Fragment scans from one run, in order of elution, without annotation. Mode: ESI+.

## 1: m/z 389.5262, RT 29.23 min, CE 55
Mass;Relative
377.4953;999
77.9062;794
169.9963;743
160.2584;707
170.1098;699
59.5816;693
93.8389;681
101.6259;680
59.7407;642

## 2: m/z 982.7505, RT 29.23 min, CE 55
Mass;Relative
920.9221;999
93.6166;979
72.6856;943
76.0373;927
151.6732;899
193.4449;887

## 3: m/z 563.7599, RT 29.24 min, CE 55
Mass;Relative
164.9172;999
479.1678;970
95.1287;866
538.6262;837
238.7346;812
182.9378;765
63.0296;746

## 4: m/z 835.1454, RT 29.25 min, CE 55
Mass;Relative
95.2020;999
667.2094;994
480.8952;901
81.6845;872
296.4744;866
135.0241;782

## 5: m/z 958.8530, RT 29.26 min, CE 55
Mass;Relative
875.9079;999
841.2623;858
389.5155;835
107.2724;705
292.3976;658

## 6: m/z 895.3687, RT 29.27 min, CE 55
Mass;Relative
144.6721;999
132.5137;913
179.1890;881
126.7839;836
87.4832;792

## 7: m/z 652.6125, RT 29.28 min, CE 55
Mass;Relative
647.5295;999
419.6620;812
98.0125;802
269.2555;802
637.0040;777
60.9062;671
54.9656;638

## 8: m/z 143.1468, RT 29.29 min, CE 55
Mass;Relative
65.5078;999
98.4503;871
61.4061;818

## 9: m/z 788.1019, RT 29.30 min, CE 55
Mass;Relative
551.2888;999
490.4365;876
189.1605;841
58.0790;749
377.8618;730
188.8477;724

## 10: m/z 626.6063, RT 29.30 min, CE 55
Mass;Relative
395.8689;999
105.0323;901
194.1221;833
211.1172;831
119.9949;778
52.0636;764

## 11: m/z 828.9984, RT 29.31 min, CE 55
Mass;Relative
655.8045;999
84.0777;863
755.8660;834
258.1233;800
261.8515;765
334.2433;708
84.0838;620

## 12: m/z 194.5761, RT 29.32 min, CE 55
Mass;Relative
171.2401;999
69.7109;926
66.9968;881
88.1931;856
101.0647;851
66.6714;815
63.4747;801
63.0451;766
61.3751;739

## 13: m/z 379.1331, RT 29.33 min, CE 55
Mass;Relative
180.9945;999
78.9029;938
63.2867;910
291.4138;899
122.9883;867
78.5646;827
69.2794;755

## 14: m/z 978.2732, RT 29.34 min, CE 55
Mass;Relative
349.2625;999
636.7140;995
131.3416;983
103.3699;980
74.5705;909
74.3322;902
280.5699;882
89.7703;868
70.0275;838

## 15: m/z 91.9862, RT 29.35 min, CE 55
Mass;Relative
68.7801;999
70.0293;922
50.2027;802

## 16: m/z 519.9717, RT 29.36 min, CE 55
Mass;Relative
427.9366;999
168.2262;726
81.7194;709
484.3625;695
119.6141;679
145.9445;658
123.5071;638

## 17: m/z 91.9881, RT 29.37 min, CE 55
Mass;Relative
53.0742;999
56.8227;999
55.2037;984
62.1252;977
56.1303;966
52.8460;923
54.2788;868
53.4465;832

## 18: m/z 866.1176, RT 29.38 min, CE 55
Mass;Relative
389.0086;999
118.9231;996
772.3672;996
630.6469;886

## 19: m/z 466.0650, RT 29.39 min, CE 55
Mass;Relative
109.9198;999
202.2286;877
238.0468;874
71.8989;807

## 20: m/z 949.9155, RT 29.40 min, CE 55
Mass;Relative
648.3317;999
889.6466;988
274.9066;976
191.1577;878

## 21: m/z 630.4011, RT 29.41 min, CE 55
Mass;Relative
503.2503;999
583.2640;957
369.0043;889
308.7967;862

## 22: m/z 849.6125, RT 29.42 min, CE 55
Mass;Relative
285.2682;999
277.8477;927
125.9727;821
143.9337;816
346.9686;770

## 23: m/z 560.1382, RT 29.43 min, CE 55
Mass;Relative
92.8677;999
117.1203;992
75.2327;958
146.5551;893
75.0855;893
80.3236;849

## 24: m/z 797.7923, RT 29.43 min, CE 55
Mass;Relative
322.5088;999
76.2845;996
107.4652;950
384.7240;921
104.7984;834
66.2449;820
56.6323;770

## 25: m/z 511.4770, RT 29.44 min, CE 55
Mass;Relative
496.2054;999
424.4457;994
191.8873;842
64.1520;824
74.2520;815
57.1983;793

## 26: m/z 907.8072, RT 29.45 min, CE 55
Mass;Relative
844.2884;999
321.2023;842
149.8904;779
75.9759;755
81.9615;683
74.1024;629

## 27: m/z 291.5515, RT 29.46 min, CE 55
Mass;Relative
204.8302;999
128.5675;959
201.2924;958
225.6821;815
53.0656;698

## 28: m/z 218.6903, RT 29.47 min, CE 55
Mass;Relative
126.6612;999
115.6457;910
76.5699;883

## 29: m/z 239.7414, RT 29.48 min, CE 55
Mass;Relative
181.9162;999
147.6302;964
65.8798;917
86.6146;917
159.4058;884
57.3656;872
170.5397;864
90.6601;861
167.3656;851
66.1989;828
105.9959;806
108.0245;803
71.8071;774
70.4166;770
52.2531;740

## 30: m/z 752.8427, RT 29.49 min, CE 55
Mass;Relative
495.4410;999
269.3925;924
429.8060;895
80.6977;882
61.8087;851
134.5331;785
72.2962;769

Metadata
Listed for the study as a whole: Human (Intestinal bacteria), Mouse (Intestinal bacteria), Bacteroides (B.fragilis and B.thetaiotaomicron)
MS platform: Thermo Q-Exactive HF
Preparation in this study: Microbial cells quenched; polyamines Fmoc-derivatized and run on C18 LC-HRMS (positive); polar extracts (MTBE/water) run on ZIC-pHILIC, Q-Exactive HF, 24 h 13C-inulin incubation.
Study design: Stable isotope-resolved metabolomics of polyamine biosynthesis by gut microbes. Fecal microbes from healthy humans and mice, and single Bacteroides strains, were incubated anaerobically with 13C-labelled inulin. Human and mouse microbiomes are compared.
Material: microbial cells
Treatment: 13C-labelled inulin tracer
Method: Fmoc-derivatization-LC-HRMS
Time: 24 h
Dataset: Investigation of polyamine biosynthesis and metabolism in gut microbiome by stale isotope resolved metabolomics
